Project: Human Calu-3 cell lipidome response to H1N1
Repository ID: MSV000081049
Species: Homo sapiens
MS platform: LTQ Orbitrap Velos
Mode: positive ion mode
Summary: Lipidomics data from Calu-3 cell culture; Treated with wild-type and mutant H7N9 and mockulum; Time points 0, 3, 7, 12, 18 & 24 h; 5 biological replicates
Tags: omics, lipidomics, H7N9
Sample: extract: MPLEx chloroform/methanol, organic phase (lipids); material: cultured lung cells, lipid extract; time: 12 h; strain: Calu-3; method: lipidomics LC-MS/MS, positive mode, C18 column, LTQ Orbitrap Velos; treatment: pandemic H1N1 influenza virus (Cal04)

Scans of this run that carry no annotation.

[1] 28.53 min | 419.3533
# mz, I(rel)
401.3072, 1.00
383.2988, 0.47
275.0323, 0.15
365.2849, 0.12
126.9976, 0.09
293.0869, 0.06

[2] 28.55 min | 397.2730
# mz, I(rel)
323.1933, 1.00
379.1493, 0.74
337.3751, 0.39
380.1362, 0.27
349.0508, 0.22
285.1490, 0.21
271.1239, 0.18
321.0095, 0.16
341.4114, 0.12
318.9319, 0.12

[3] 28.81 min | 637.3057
# mz, I(rel)
581.2708, 1.00
525.2613, 0.05

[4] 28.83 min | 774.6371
# mz, I(rel)
184.0097, 1.00
756.6449, 0.14
757.5840, 0.10
731.4427, 0.08

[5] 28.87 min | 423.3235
# mz, I(rel)
405.2900, 1.00
367.2494, 0.76
363.2010, 0.41
406.3307, 0.33
414.8393, 0.26
311.2319, 0.16
387.2703, 0.16
293.3488, 0.10
377.2816, 0.09
382.2700, 0.09

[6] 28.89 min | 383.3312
# mz, I(rel)
365.3679, 1.00
285.3118, 0.34
323.2935, 0.21
215.2131, 0.20
253.1640, 0.18
339.1386, 0.17
246.2336, 0.14
231.1929, 0.13
213.1048, 0.12
243.0653, 0.12

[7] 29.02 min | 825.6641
# mz, I(rel)
424.2579, 1.00
425.2625, 0.53
423.2883, 0.43
807.5367, 0.15
766.4432, 0.10
305.9368, 0.07
789.4331, 0.05
707.5226, 0.05

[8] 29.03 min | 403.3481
# mz, I(rel)
385.3586, 1.00
384.3567, 0.64
367.3377, 0.62
403.3487, 0.59
366.3532, 0.38
365.3670, 0.08
175.1124, 0.06
272.2039, 0.05
176.1516, 0.05
383.3696, 0.04

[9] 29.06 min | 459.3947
# mz, I(rel)
403.1704, 1.00
441.2426, 0.85
442.3579, 0.45
400.3502, 0.16
423.3716, 0.16
399.2592, 0.15
385.2173, 0.14
371.1653, 0.10
325.2208, 0.10
431.3784, 0.10

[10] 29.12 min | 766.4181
# mz, I(rel)
184.0731, 1.00
766.4214, 0.56
668.4724, 0.47
707.4995, 0.12
146.9820, 0.11
327.1773, 0.06
583.5010, 0.05
328.1776, 0.04
291.2294, 0.04

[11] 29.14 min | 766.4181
# mz, I(rel)
668.4951, 1.00
707.5289, 0.81
749.5371, 0.51
748.6176, 0.31
625.5319, 0.24
690.1810, 0.23
747.6969, 0.15
548.3840, 0.14
708.5123, 0.14
184.0981, 0.12

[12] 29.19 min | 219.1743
# mz, I(rel)
145.1055, 1.00
201.1233, 0.73
163.1761, 0.65
177.1379, 0.37
149.0945, 0.15
133.1791, 0.15
174.1874, 0.12
141.0230, 0.11
161.2026, 0.09
187.1040, 0.08

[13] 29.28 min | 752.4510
# mz, I(rel)
314.1108, 1.00
152.0065, 0.79
219.1740, 0.78
315.1140, 0.57
220.1774, 0.46
533.2803, 0.44
752.4537, 0.42
370.1735, 0.36
371.1768, 0.29
185.0933, 0.26

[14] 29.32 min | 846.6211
# mz, I(rel)
661.7589, 1.00
828.5779, 0.52
787.5428, 0.20
759.5894, 0.16
761.6387, 0.15
748.6632, 0.11
745.6271, 0.11
803.7452, 0.09
786.5118, 0.08
679.6212, 0.08

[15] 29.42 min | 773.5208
# mz, I(rel)
756.7550, 1.00
183.9506, 0.38
755.7815, 0.18
185.0361, 0.13
713.5447, 0.10
629.8066, 0.10
675.6591, 0.10
309.1563, 0.08
688.0698, 0.08
730.6996, 0.08

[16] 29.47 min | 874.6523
# mz, I(rel)
689.7828, 1.00
874.6428, 0.73
856.7422, 0.50
787.5675, 0.29
590.4106, 0.27
815.5023, 0.19
814.3773, 0.18
830.9396, 0.13
816.5728, 0.13
838.5317, 0.09

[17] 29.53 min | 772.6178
# mz, I(rel)
755.5981, 1.00
183.9850, 0.24
754.6061, 0.07
711.6104, 0.05

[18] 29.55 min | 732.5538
# mz, I(rel)
184.0433, 1.00
714.1973, 0.53
587.7148, 0.38
715.5146, 0.35
578.2593, 0.22
647.8013, 0.21
643.5339, 0.20
342.1732, 0.17
717.3273, 0.17
478.3476, 0.16

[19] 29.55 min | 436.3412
# mz, I(rel)
98.9842, 1.00
184.0731, 0.27
124.9998, 0.22
210.9499, 0.18
212.9468, 0.13
152.0704, 0.06

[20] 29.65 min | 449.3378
# mz, I(rel)
431.2652, 1.00
432.3019, 0.20
393.0858, 0.19
255.1066, 0.18
389.1972, 0.17
243.0598, 0.15
387.1898, 0.14
413.3392, 0.13
391.3605, 0.12
408.2403, 0.10

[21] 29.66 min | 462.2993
# mz, I(rel)
178.0275, 1.00
162.0088, 0.91
179.0351, 0.53
137.0010, 0.40
163.0040, 0.25
138.9928, 0.13
120.9821, 0.10

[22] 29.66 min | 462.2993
# mz, I(rel)
177.9590, 1.00
161.9401, 0.36
136.9208, 0.20
178.9735, 0.11

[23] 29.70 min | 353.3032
# mz, I(rel)
336.1507, 1.00
207.1453, 0.55
310.1541, 0.35
293.3390, 0.31
344.8133, 0.30
243.0992, 0.29
263.3196, 0.28
321.2701, 0.28
240.9633, 0.27
297.1084, 0.24

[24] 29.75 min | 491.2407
# mz, I(rel)
224.9785, 1.00
491.2391, 0.57
489.2237, 0.38
487.2084, 0.11
223.9780, 0.09
208.9833, 0.04

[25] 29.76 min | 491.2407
# mz, I(rel)
491.2380, 1.00
489.2097, 0.66
488.2404, 0.07
487.2867, 0.04
473.1904, 0.04
486.2278, 0.03

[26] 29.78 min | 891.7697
# mz, I(rel)
873.6440, 1.00
804.6610, 0.93
832.6195, 0.89
491.3287, 0.49
831.7402, 0.46
608.9883, 0.28
882.7159, 0.23
847.5251, 0.23
607.4724, 0.22
606.6850, 0.18

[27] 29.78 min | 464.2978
# mz, I(rel)
164.0069, 1.00
180.0256, 0.66
181.0334, 0.56
165.0020, 0.45
140.9909, 0.33
138.9991, 0.30
122.9803, 0.18
150.9865, 0.06
162.0088, 0.05
123.9755, 0.04

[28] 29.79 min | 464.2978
# mz, I(rel)
179.9469, 1.00
163.9664, 0.32
138.9485, 0.18
180.9680, 0.11
446.3802, 0.08
178.0617, 0.06
422.1926, 0.06
178.9642, 0.05

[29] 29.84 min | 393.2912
# mz, I(rel)
149.0231, 1.00
150.0265, 0.91
151.0279, 0.39
168.0367, 0.04

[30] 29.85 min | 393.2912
# mz, I(rel)
281.1580, 1.00
280.1238, 0.69
149.0576, 0.62
150.0765, 0.55
151.0478, 0.38
113.0363, 0.29
114.0418, 0.22
263.1694, 0.22
375.3215, 0.17
279.0324, 0.17

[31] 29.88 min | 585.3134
# mz, I(rel)
461.3210, 1.00
567.4155, 0.26
566.4276, 0.16
439.3317, 0.12
549.0520, 0.08
523.0829, 0.07
461.9481, 0.05
542.5059, 0.05
525.3369, 0.05
311.2447, 0.04

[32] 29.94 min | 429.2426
# mz, I(rel)
98.9843, 1.00
208.9530, 0.67
318.9218, 0.12
359.0282, 0.11
411.1571, 0.09
341.0174, 0.08
146.9119, 0.08
370.9630, 0.07
343.2212, 0.07
371.9575, 0.05

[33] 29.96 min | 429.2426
# mz, I(rel)
318.8844, 1.00
411.1673, 0.59
341.0901, 0.14
208.8734, 0.09
319.9468, 0.04
412.1690, 0.04

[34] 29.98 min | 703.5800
# mz, I(rel)
685.6864, 1.00
644.9473, 0.70
667.1542, 0.58
429.8570, 0.44
661.1226, 0.42
528.3110, 0.41
283.2167, 0.40
184.0078, 0.40
591.5940, 0.39
197.0745, 0.36

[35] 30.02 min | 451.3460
# mz, I(rel)
433.3501, 1.00
244.9192, 0.33
395.2274, 0.28
434.3619, 0.26
347.3737, 0.15
405.2610, 0.12
435.2713, 0.11
225.7584, 0.09
420.3514, 0.09
409.0939, 0.09

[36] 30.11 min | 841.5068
# mz, I(rel)
184.0730, 1.00
207.9977, 0.27
658.5078, 0.16
185.0765, 0.08
120.9660, 0.07
634.5889, 0.07
756.4174, 0.05
222.0136, 0.05

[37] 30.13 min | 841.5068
# mz, I(rel)
823.5947, 1.00
782.5917, 0.66
783.6877, 0.52
557.2864, 0.47
797.7184, 0.38
781.6653, 0.37
505.4966, 0.24
805.6084, 0.21
754.2568, 0.18
507.4377, 0.18

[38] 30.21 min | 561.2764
# mz, I(rel)
439.2373, 1.00
543.3709, 0.39
501.2738, 0.23
542.6123, 0.13
361.3427, 0.09
544.3666, 0.09
505.2933, 0.07
525.2905, 0.06
517.4484, 0.05
502.2166, 0.04

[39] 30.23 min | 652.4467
# mz, I(rel)
369.2215, 1.00
634.1255, 0.80
368.2063, 0.70
367.2254, 0.65
240.9737, 0.62
597.2813, 0.57
595.4441, 0.52
434.1367, 0.35
635.6954, 0.32
325.1343, 0.31

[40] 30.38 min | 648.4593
# mz, I(rel)
184.0316, 1.00
590.4457, 0.18
630.1870, 0.18
625.0436, 0.17
588.4706, 0.17
603.3353, 0.16
382.2487, 0.14
604.3032, 0.14
563.1473, 0.13
552.1898, 0.12

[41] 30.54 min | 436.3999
# mz, I(rel)
98.9842, 1.00
124.9996, 0.15
184.0732, 0.12
210.9492, 0.11
212.9457, 0.05

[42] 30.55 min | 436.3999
# mz, I(rel)
324.9207, 1.00
419.4020, 0.79
391.3191, 0.62
322.9474, 0.60
418.3122, 0.44
324.0250, 0.32
325.9828, 0.21
428.0395, 0.20
212.8576, 0.13
376.1698, 0.13

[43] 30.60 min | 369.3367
# mz, I(rel)
327.0508, 1.00
351.2898, 0.58
285.2589, 0.29
243.1488, 0.27
287.2274, 0.25
233.2893, 0.22
339.3504, 0.20
229.2053, 0.20
257.2042, 0.18
309.1380, 0.17

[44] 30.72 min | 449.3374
# mz, I(rel)
449.3394, 1.00
431.3850, 0.42
432.1940, 0.15
389.4067, 0.11
413.2680, 0.06
364.9164, 0.06
346.9167, 0.05
407.2013, 0.05
243.0533, 0.05
406.0975, 0.05

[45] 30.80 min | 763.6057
# mz, I(rel)
184.0730, 1.00
185.0765, 0.24
665.4526, 0.22
186.0769, 0.10
328.1255, 0.07
152.0069, 0.06
393.2959, 0.06
664.7739, 0.04
538.3218, 0.04
219.1728, 0.04

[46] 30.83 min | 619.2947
# mz, I(rel)
589.3018, 1.00
563.3470, 0.61
507.1841, 0.13
361.1582, 0.09
417.2438, 0.08
473.3375, 0.07
533.3380, 0.07

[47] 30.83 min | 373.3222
# mz, I(rel)
111.0440, 1.00
129.0545, 0.65
112.0474, 0.59
101.0596, 0.44
130.0577, 0.43
102.0630, 0.20
131.0591, 0.18
113.0477, 0.15
147.0652, 0.11
148.0680, 0.09

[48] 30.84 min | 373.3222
# mz, I(rel)
261.1611, 1.00
260.1533, 0.72
243.1440, 0.25
242.1606, 0.22
129.0387, 0.19
259.2529, 0.16
146.9771, 0.14
148.0788, 0.13
129.9737, 0.13
130.9936, 0.10

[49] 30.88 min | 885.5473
# mz, I(rel)
184.0728, 1.00
286.9894, 0.16
341.2469, 0.13
185.0765, 0.12
341.3032, 0.08
285.2214, 0.07
625.5235, 0.06

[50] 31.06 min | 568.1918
# mz, I(rel)
519.1374, 1.00
371.1001, 0.55
551.4340, 0.25
550.3974, 0.21
508.1689, 0.14
549.6333, 0.10
483.1302, 0.08
507.3985, 0.06
532.3027, 0.05
509.7994, 0.05

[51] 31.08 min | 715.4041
# mz, I(rel)
659.3936, 1.00
603.3103, 0.24
655.6267, 0.06

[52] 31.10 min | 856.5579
# mz, I(rel)
183.9808, 1.00
769.6208, 0.77
838.2675, 0.49
796.3844, 0.31
812.8401, 0.29
771.3606, 0.26
638.4636, 0.24
839.0645, 0.23
694.5009, 0.13
797.4492, 0.12

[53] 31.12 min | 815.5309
# mz, I(rel)
505.2859, 1.00
797.5027, 0.40
431.2674, 0.34
184.0817, 0.20
479.2018, 0.12
756.4147, 0.09
798.4838, 0.09
717.6647, 0.09
333.1781, 0.08
716.6053, 0.08

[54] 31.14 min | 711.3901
# mz, I(rel)
711.3950, 1.00
693.7258, 0.12
692.8271, 0.11
626.2538, 0.11
613.5074, 0.10
651.3245, 0.09
675.4686, 0.08
702.1672, 0.07
586.5713, 0.06
570.5784, 0.06

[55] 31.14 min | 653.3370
# mz, I(rel)
448.1724, 1.00
117.0100, 0.71
447.1690, 0.70
354.1907, 0.66
391.1067, 0.49
245.0936, 0.49
392.1100, 0.48
353.1876, 0.46
384.2012, 0.34
189.0309, 0.24

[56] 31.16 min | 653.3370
# mz, I(rel)
448.2107, 1.00
447.2448, 0.49
474.5520, 0.27
392.1307, 0.25
391.1586, 0.24
492.5362, 0.21
636.2098, 0.19
595.8025, 0.14
609.9062, 0.12
236.2721, 0.12

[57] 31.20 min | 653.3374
# mz, I(rel)
447.1461, 1.00
391.1769, 0.24
597.2557, 0.07
353.2039, 0.05
401.2531, 0.05
635.5390, 0.04

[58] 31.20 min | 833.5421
# mz, I(rel)
163.1116, 1.00
219.1740, 0.74
107.0491, 0.60
184.0730, 0.33
486.2232, 0.21
498.2229, 0.20
213.0905, 0.15
592.2643, 0.15
380.1812, 0.13
546.2574, 0.05

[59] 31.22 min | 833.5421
# mz, I(rel)
648.2644, 1.00
592.2571, 0.75
704.3187, 0.42
746.4960, 0.08
815.6403, 0.05

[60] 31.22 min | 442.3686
# mz, I(rel)
331.0997, 1.00
106.8855, 0.66
165.0907, 0.63
317.0866, 0.58
317.6566, 0.55
314.8654, 0.51
295.2859, 0.51
157.1661, 0.50
134.0529, 0.50
291.2505, 0.50

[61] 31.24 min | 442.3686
# mz, I(rel)
442.3638, 1.00
425.2516, 0.31
424.3199, 0.19
331.1148, 0.11
369.0782, 0.10
309.3382, 0.08
382.1890, 0.08
399.6567, 0.07
397.8466, 0.06
271.1622, 0.06

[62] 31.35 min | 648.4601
# mz, I(rel)
184.0663, 1.00
630.4006, 0.41
563.1304, 0.25
603.6626, 0.22
574.6109, 0.19
605.5201, 0.17
518.3514, 0.16
566.7924, 0.15
638.6031, 0.15
272.1407, 0.11

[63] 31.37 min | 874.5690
# mz, I(rel)
865.0962, 1.00
689.6152, 0.76
787.5187, 0.55
856.6117, 0.39
590.2109, 0.19
754.3695, 0.17
815.5470, 0.16
814.3618, 0.14
865.9733, 0.13
838.5790, 0.13

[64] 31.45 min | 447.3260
# mz, I(rel)
447.3251, 1.00
432.3249, 0.16
229.1181, 0.10
429.3751, 0.09
228.1559, 0.09
289.2638, 0.08
391.0932, 0.05
307.2393, 0.04
242.2119, 0.03
241.1716, 0.03

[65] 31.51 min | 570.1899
# mz, I(rel)
553.4009, 1.00
552.4245, 0.56
509.4232, 0.53
521.1329, 0.51
371.2081, 0.37
551.6484, 0.21
486.3578, 0.20
561.9100, 0.17
512.0986, 0.15
510.2770, 0.15

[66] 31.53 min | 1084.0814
# mz, I(rel)
603.0833, 1.00
1066.9780, 0.56
1019.9948, 0.31
575.0139, 0.25
1001.9951, 0.23
799.4034, 0.23
1064.6801, 0.20
659.5308, 0.19
1040.7546, 0.18
905.8885, 0.16

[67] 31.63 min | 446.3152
# mz, I(rel)
431.2913, 1.00
446.3138, 0.99
228.1482, 0.57
241.1558, 0.15

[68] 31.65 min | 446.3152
# mz, I(rel)
228.0812, 1.00
431.3009, 0.63
241.2229, 0.18
432.3387, 0.11
428.2476, 0.10
430.1284, 0.10
429.2327, 0.08
406.3519, 0.06

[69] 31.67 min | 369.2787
# mz, I(rel)
327.0811, 1.00
351.2131, 0.34
233.2448, 0.30
243.2396, 0.27
313.2339, 0.23
309.1058, 0.23
257.1740, 0.22
281.1754, 0.20
259.2800, 0.20
287.3280, 0.19

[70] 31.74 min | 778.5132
# mz, I(rel)
719.5797, 1.00
760.5562, 0.93
283.0485, 0.75
184.0290, 0.61
654.6881, 0.34
642.3987, 0.22
742.6387, 0.16
619.5265, 0.16
519.4022, 0.15
693.2806, 0.14

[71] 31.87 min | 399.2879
# mz, I(rel)
299.2060, 1.00
339.3176, 0.25
381.2002, 0.17
325.3348, 0.15
255.2766, 0.08
199.1417, 0.08
354.9419, 0.05
369.2577, 0.05
382.1891, 0.04

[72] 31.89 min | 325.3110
# mz, I(rel)
307.1994, 1.00
253.2078, 0.69
257.3003, 0.55
235.1941, 0.35
69.0497, 0.31
265.0143, 0.19
251.3141, 0.19
293.0194, 0.18
308.1970, 0.16
179.1502, 0.16

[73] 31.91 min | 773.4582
# mz, I(rel)
184.0249, 1.00
755.5352, 0.32
714.4813, 0.23
185.1631, 0.13
756.2864, 0.12
713.4648, 0.11
688.3590, 0.10
490.3333, 0.10
395.1799, 0.09
517.1215, 0.09

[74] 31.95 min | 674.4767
# mz, I(rel)
183.9783, 1.00
614.1266, 0.21
656.3180, 0.21
615.6305, 0.16
630.1292, 0.14
659.1282, 0.08
631.5659, 0.08
632.7710, 0.07
587.3463, 0.07
655.5922, 0.06

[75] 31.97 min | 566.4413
# mz, I(rel)
104.1070, 1.00
566.4464, 0.47
105.1103, 0.27
184.0724, 0.13
96.9647, 0.07
291.0197, 0.06
460.8495, 0.06
457.9942, 0.06
95.8627, 0.05

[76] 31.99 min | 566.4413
# mz, I(rel)
566.4359, 1.00
548.4675, 0.95
369.2859, 0.87
549.3908, 0.46
508.4060, 0.27
547.7510, 0.20
506.3650, 0.14
505.3301, 0.10
503.2334, 0.10
531.1389, 0.10

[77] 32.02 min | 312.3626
# mz, I(rel)
312.3619, 1.00
172.2057, 0.03
253.8895, 0.01

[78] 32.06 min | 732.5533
# mz, I(rel)
183.9611, 1.00
714.5405, 0.17
715.5367, 0.12
713.5325, 0.10
589.1599, 0.08
672.6133, 0.07
478.1475, 0.06
676.5537, 0.06
634.2367, 0.06
376.2933, 0.05

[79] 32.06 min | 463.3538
# mz, I(rel)
327.1961, 1.00
184.0725, 0.51
224.9783, 0.49
124.9992, 0.46
155.0104, 0.22
121.0990, 0.12
306.9104, 0.11
93.9272, 0.10
151.8983, 0.10
152.0761, 0.10

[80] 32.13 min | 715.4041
# mz, I(rel)
659.3442, 1.00
603.3674, 0.16
655.5713, 0.13
656.4705, 0.06
696.9146, 0.05

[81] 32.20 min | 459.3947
# mz, I(rel)
459.3994, 1.00
403.1285, 0.76
441.2563, 0.51
442.2073, 0.37
399.2314, 0.19
375.2010, 0.15
403.9395, 0.12
401.3341, 0.11
149.0094, 0.09
417.2857, 0.09

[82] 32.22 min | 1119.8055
# mz, I(rel)
1083.8380, 1.00
1059.6472, 0.98
797.0620, 0.72
1060.8895, 0.66
771.4926, 0.63
643.8895, 0.58
745.6829, 0.56
863.7294, 0.56
1090.2719, 0.54
997.2919, 0.46

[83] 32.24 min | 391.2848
# mz, I(rel)
279.0992, 1.00
148.9522, 0.91
113.0566, 0.26
261.1626, 0.26
166.9560, 0.19

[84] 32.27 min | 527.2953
# mz, I(rel)
289.1015, 1.00
395.2161, 0.77
161.0627, 0.71
123.0472, 0.44
259.0912, 0.35
321.1277, 0.32
175.1146, 0.32
175.0783, 0.27
143.0521, 0.26
145.0678, 0.21

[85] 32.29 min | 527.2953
# mz, I(rel)
289.0873, 1.00
321.1259, 0.86
395.2404, 0.46
495.2761, 0.25
413.2354, 0.15
357.2527, 0.12
439.3073, 0.09
509.3715, 0.07
259.1734, 0.06
143.0635, 0.04

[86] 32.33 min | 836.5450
# mz, I(rel)
777.6843, 1.00
749.4893, 0.44
618.4579, 0.37
651.7253, 0.28
756.4952, 0.19
818.5416, 0.13
778.5428, 0.12
751.7821, 0.11
817.7870, 0.11
819.6187, 0.11

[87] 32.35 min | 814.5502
# mz, I(rel)
796.5120, 1.00
183.9967, 0.64
755.5269, 0.48
629.6544, 0.41
754.4818, 0.35
727.6730, 0.23
674.5637, 0.21
716.6437, 0.19
737.7371, 0.19
778.6682, 0.18

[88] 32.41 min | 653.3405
# mz, I(rel)
447.1690, 1.00
391.0816, 0.21
353.2631, 0.08
597.3685, 0.06
383.1823, 0.05

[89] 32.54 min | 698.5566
# mz, I(rel)
184.0730, 1.00
262.2527, 0.37
191.1421, 0.23
225.0421, 0.12
578.5218, 0.11
264.2671, 0.10
221.0817, 0.07
281.0485, 0.06
383.7581, 0.06
436.8484, 0.06

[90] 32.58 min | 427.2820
# mz, I(rel)
269.1609, 1.00
287.2028, 0.24
128.9547, 0.15
409.2343, 0.09

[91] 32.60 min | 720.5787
# mz, I(rel)
184.0731, 1.00

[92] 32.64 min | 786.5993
# mz, I(rel)
183.9742, 1.00
727.5763, 0.21
768.5371, 0.14
754.4977, 0.08
502.9772, 0.08
601.5914, 0.05
546.3528, 0.04
184.9436, 0.04
418.1436, 0.04
770.4039, 0.04

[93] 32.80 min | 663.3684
# mz, I(rel)
605.3141, 1.00
495.2657, 0.35
184.0729, 0.29
551.3271, 0.20
527.2990, 0.18
607.3867, 0.06
399.1479, 0.05
439.2025, 0.04

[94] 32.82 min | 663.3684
# mz, I(rel)
607.2359, 1.00
645.4597, 0.63
527.4676, 0.57
644.6376, 0.39
619.0990, 0.36
605.3640, 0.34
575.2767, 0.33
551.5198, 0.30
602.3438, 0.27
578.0704, 0.26

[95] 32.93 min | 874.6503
# mz, I(rel)
689.6316, 1.00
789.6219, 0.31
856.5443, 0.31
787.6711, 0.21
815.6107, 0.13
857.5367, 0.11
590.2771, 0.07
754.4897, 0.07
286.8489, 0.06
336.0082, 0.05

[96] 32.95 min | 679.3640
# mz, I(rel)
184.0729, 1.00
621.3083, 0.10
133.0860, 0.10
679.3595, 0.08
185.0772, 0.07
509.2234, 0.04

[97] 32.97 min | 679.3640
# mz, I(rel)
661.2679, 1.00
660.3911, 0.78
621.3176, 0.54
505.1876, 0.37
656.8901, 0.33
591.7110, 0.29
619.1974, 0.25
614.5048, 0.25
440.3813, 0.24
184.0807, 0.23

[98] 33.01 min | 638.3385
# mz, I(rel)
582.2452, 1.00
526.1824, 0.29
621.3113, 0.19
184.0730, 0.18
581.2401, 0.13
393.0839, 0.12
394.0890, 0.11
525.1796, 0.10
185.0773, 0.05
311.2933, 0.05

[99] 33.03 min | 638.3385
# mz, I(rel)
582.3350, 1.00
581.3641, 0.27
619.8642, 0.15
620.6281, 0.14
598.8864, 0.07
578.2101, 0.07
555.2387, 0.07
526.2847, 0.06
506.9608, 0.05
539.0341, 0.05

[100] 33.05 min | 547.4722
# mz, I(rel)
529.3829, 1.00
530.3983, 0.56
237.2578, 0.41
265.2453, 0.21
209.1970, 0.18
517.5030, 0.15
487.3264, 0.14
489.2067, 0.13
473.5666, 0.11
503.3192, 0.10

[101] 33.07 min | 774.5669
# mz, I(rel)
183.9314, 1.00
756.5526, 0.25
731.6515, 0.06

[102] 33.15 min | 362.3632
# mz, I(rel)
344.2239, 1.00
345.2881, 0.75
270.3220, 0.47
243.2092, 0.38
302.0610, 0.36
105.0892, 0.26
315.8571, 0.23
289.3292, 0.22
327.2308, 0.21
347.2349, 0.20

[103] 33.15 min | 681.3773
# mz, I(rel)
621.3093, 1.00
262.2526, 0.28
377.0904, 0.19
184.0730, 0.09
263.2563, 0.08
321.0286, 0.08

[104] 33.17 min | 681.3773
# mz, I(rel)
621.3259, 1.00
663.2008, 0.10
622.4146, 0.04

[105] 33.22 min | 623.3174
# mz, I(rel)
623.3161, 1.00
435.1587, 0.12
434.1567, 0.11
433.1529, 0.04
147.1167, 0.02
378.0941, 0.02
244.9970, 0.02
148.1198, 0.01
379.0956, 0.01
511.1906, 0.01

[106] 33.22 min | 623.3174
# mz, I(rel)
567.3152, 1.00
511.2271, 0.30
566.2887, 0.24
435.1924, 0.20
434.1694, 0.20
510.2696, 0.15
336.1866, 0.08
272.2280, 0.07
337.1979, 0.07
273.2185, 0.06

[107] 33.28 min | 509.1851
# mz, I(rel)
453.1418, 1.00
223.0089, 0.12
279.1149, 0.08

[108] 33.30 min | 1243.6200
# mz, I(rel)
622.2755, 1.00
621.3560, 0.58
623.3998, 0.55
1243.6195, 0.09
1225.9452, 0.05
566.4237, 0.05

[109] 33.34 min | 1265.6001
# mz, I(rel)
644.3438, 1.00
645.3601, 0.56
643.3521, 0.49

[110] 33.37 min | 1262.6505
# mz, I(rel)
951.2064, 1.00
1244.2457, 0.46
1057.4188, 0.31
952.1519, 0.25
325.0889, 0.15
515.9440, 0.13
598.4878, 0.11

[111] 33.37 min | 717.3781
# mz, I(rel)
184.0729, 1.00
97.0761, 0.47
219.1737, 0.29
509.1717, 0.10
185.0786, 0.08
163.1112, 0.07
453.1103, 0.06
368.3041, 0.05
354.8265, 0.04

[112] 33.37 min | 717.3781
# mz, I(rel)
699.3124, 1.00
513.1334, 0.90
700.9038, 0.75
615.6884, 0.63
659.3613, 0.62
482.2496, 0.57
657.7046, 0.54
601.5435, 0.37
434.4102, 0.33
360.3732, 0.29

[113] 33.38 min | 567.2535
# mz, I(rel)
567.2532, 1.00
511.1904, 0.47
455.1294, 0.16
223.0517, 0.16
224.0547, 0.13
379.0967, 0.12
510.1869, 0.12
280.1172, 0.12
378.0932, 0.11
215.1425, 0.10

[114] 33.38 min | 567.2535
# mz, I(rel)
511.2087, 1.00
510.2071, 0.31
337.2229, 0.09
336.2469, 0.08
273.1521, 0.05
455.0659, 0.05
335.3102, 0.05

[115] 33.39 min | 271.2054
# mz, I(rel)
215.0880, 1.00
159.0761, 0.19

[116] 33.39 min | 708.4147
# mz, I(rel)
621.3650, 1.00
690.6411, 0.55
183.9895, 0.50
691.4807, 0.39
467.2543, 0.35
546.5006, 0.32
309.2148, 0.26
525.3003, 0.23
555.5385, 0.21
545.6343, 0.19

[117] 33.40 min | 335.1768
# mz, I(rel)
279.0558, 1.00
243.0975, 0.44
223.0493, 0.33
271.1924, 0.30
277.1034, 0.13
281.1337, 0.09
215.1247, 0.06
213.1942, 0.05
197.0964, 0.04
283.1884, 0.04

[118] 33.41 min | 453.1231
# mz, I(rel)
223.0517, 1.00
453.1226, 0.59
397.0599, 0.48
241.0624, 0.29
279.1145, 0.11
297.1249, 0.07
159.0804, 0.06
175.0155, 0.05
